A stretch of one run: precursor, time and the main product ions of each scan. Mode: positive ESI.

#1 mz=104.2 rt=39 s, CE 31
60.2 → 999
104.1 → 235

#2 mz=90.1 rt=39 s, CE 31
72.1 → 999

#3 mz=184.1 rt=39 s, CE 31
86.2 → 999
125.0 → 302
60.1 → 145
87.2 → 68
166.1 → 41

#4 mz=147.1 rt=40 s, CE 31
130.1 → 999

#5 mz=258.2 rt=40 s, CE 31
104.1 → 999

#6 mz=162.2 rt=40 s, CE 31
103.1 → 999
60.1 → 908
102.1 → 280
85.1 → 66
104.1 → 37

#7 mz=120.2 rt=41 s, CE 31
102.1 → 999
74.1 → 940

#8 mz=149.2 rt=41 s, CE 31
130.0 → 999
102.1 → 190
131.1 → 137

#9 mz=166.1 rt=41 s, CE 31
75.1 → 999
149.0 → 704
74.1 → 345
148.0 → 85
56.1 → 60
131.0 → 58
102.2 → 40

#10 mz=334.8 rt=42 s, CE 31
261.0 → 999
173.0 → 189
243.1 → 64
99.1 → 58
163.1 → 35
155.0 → 31

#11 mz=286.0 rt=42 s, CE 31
268.0 → 999

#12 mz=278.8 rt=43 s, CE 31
260.9 → 999
221.2 → 133
243.0 → 71
205.1 → 38

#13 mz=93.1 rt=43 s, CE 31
75.2 → 999
57.1 → 75

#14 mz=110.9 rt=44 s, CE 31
83.2 → 999
93.1 → 748
69.1 → 687
82.4 → 406
111.2 → 250
101.1 → 120
68.2 → 91
103.2 → 79
81.2 → 73
94.0 → 52
55.1 → 42

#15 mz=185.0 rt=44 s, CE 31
93.1 → 999
75.1 → 45

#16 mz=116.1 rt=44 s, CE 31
70.1 → 999

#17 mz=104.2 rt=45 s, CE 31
86.1 → 999
58.1 → 203

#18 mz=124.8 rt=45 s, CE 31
97.2 → 999
107.1 → 741
82.2 → 352
108.1 → 337
106.1 → 293
81.0 → 243
96.1 → 211
57.2 → 144
69.0 → 116
68.1 → 97
83.1 → 95
95.1 → 92
110.2 → 70
58.0 → 61
84.1 → 48
80.1 → 46
109.2 → 42
79.1 → 36
89.8 → 33

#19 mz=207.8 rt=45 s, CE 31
88.1 → 999
190.1 → 520
189.1 → 341
164.2 → 301
133.1 → 286
162.2 → 284
134.2 → 206
159.1 → 102
180.1 → 92
150.7 → 88
188.3 → 87
103.2 → 75
104.2 → 68
191.0 → 68
179.1 → 63
161.3 → 60
105.1 → 57
163.2 → 54
198.2 → 52
170.5 → 41
175.1 → 39
144.1 → 38
148.1 → 37
123.1 → 36
115.2 → 36
178.0 → 36
145.2 → 35
176.1 → 35
108.8 → 33
172.1 → 32
147.1 → 31
177.1 → 31

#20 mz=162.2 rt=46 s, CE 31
144.1 → 999
116.1 → 216

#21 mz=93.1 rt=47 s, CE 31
75.2 → 999
57.1 → 71

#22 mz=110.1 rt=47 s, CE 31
93.1 → 999
101.2 → 211
81.2 → 124
67.2 → 50
82.3 → 44

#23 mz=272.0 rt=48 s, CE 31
254.9 → 999
93.1 → 62

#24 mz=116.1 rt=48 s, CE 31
70.1 → 999

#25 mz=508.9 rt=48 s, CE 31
254.9 → 999
416.8 → 221
346.0 → 66
415.8 → 62
325.1 → 40
346.9 → 32
163.1 → 31

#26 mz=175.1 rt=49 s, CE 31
112.1 → 999
129.1 → 766
157.1 → 281
158.2 → 35
70.1 → 34

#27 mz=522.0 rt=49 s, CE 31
486.7 → 999
324.9 → 654
504.6 → 124
485.7 → 110
342.9 → 97

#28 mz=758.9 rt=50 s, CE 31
506.6 → 999
325.1 → 574
502.7 → 526
429.1 → 485
565.0 → 462
249.0 → 457
254.1 → 420
661.0 → 412
266.9 → 408
281.1 → 387
268.0 → 365
647.6 → 359
253.0 → 346
358.5 → 285
697.3 → 219
505.1 → 211
596.2 → 190
222.1 → 155

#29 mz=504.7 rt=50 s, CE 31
324.8 → 999
486.7 → 857
445.1 → 582
227.0 → 379
468.4 → 370
282.1 → 319
225.3 → 266
358.0 → 240
485.8 → 213
276.3 → 202
359.4 → 175
369.3 → 163
341.2 → 143
209.3 → 134
405.5 → 130
416.3 → 119
389.4 → 106
447.7 → 103
354.4 → 98
396.1 → 87
283.3 → 81
338.1 → 77
281.2 → 58
290.1 → 49
487.4 → 43
420.2 → 41

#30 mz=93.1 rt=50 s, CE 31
75.2 → 999
57.1 → 68

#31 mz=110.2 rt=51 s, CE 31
93.0 → 999
82.2 → 93
67.1 → 59
68.2 → 33

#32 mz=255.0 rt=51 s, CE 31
123.1 → 999

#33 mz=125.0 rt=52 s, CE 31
107.2 → 999
97.1 → 849
96.2 → 282
81.1 → 272
106.1 → 249
108.2 → 174
82.2 → 135
125.2 → 61
95.1 → 38
57.2 → 32
83.1 → 31

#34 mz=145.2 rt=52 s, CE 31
85.1 → 999
127.1 → 779
99.1 → 110
86.2 → 75
103.1 → 56

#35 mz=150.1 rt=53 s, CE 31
132.0 → 999
133.1 → 692
131.1 → 620
150.0 → 600
103.1 → 308
123.2 → 265
104.1 → 148
122.2 → 123
130.3 → 123
121.0 → 117
85.5 → 77
107.2 → 64
109.2 → 63
101.6 → 59
114.1 → 59
102.2 → 57
113.0 → 50
88.2 → 45
117.2 → 43
90.2 → 42
93.3 → 32
94.1 → 31

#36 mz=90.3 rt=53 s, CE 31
72.0 → 999
62.1 → 371
61.2 → 103
73.2 → 90

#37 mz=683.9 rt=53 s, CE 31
486.7 → 999
648.7 → 885
325.0 → 413
666.7 → 384
428.9 → 221
644.3 → 204
341.1 → 192
647.7 → 168
653.4 → 147
538.1 → 99
355.0 → 88
457.2 → 87
323.5 → 76
511.1 → 75
642.2 → 72
485.1 → 71
585.3 → 47
488.8 → 32

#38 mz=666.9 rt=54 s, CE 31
648.4 → 999
629.4 → 360
492.5 → 353
585.3 → 292
650.0 → 228
632.3 → 180
345.5 → 143
306.2 → 143
647.5 → 133
204.2 → 130
347.2 → 107
636.1 → 85
487.7 → 70
324.8 → 64
658.3 → 60
533.5 → 60
435.7 → 53
486.9 → 49
425.0 → 45

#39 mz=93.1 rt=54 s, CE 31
75.1 → 999
57.1 → 69

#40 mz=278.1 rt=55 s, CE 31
260.1 → 999

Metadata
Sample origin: Rattus norvegicus
Acquired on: Thermo Q Exactive Orbitrap
Study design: Study of cerebral metabolite pools in rat brain after acute cocaine injection and after withdrawal following repeated cocaine, compared with controls.
Material: brain tissue
Method: positive mode, reversed phase C18-PFP
Run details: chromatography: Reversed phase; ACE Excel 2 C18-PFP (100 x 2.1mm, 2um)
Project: Cocaine administration and withdrawal
Accession: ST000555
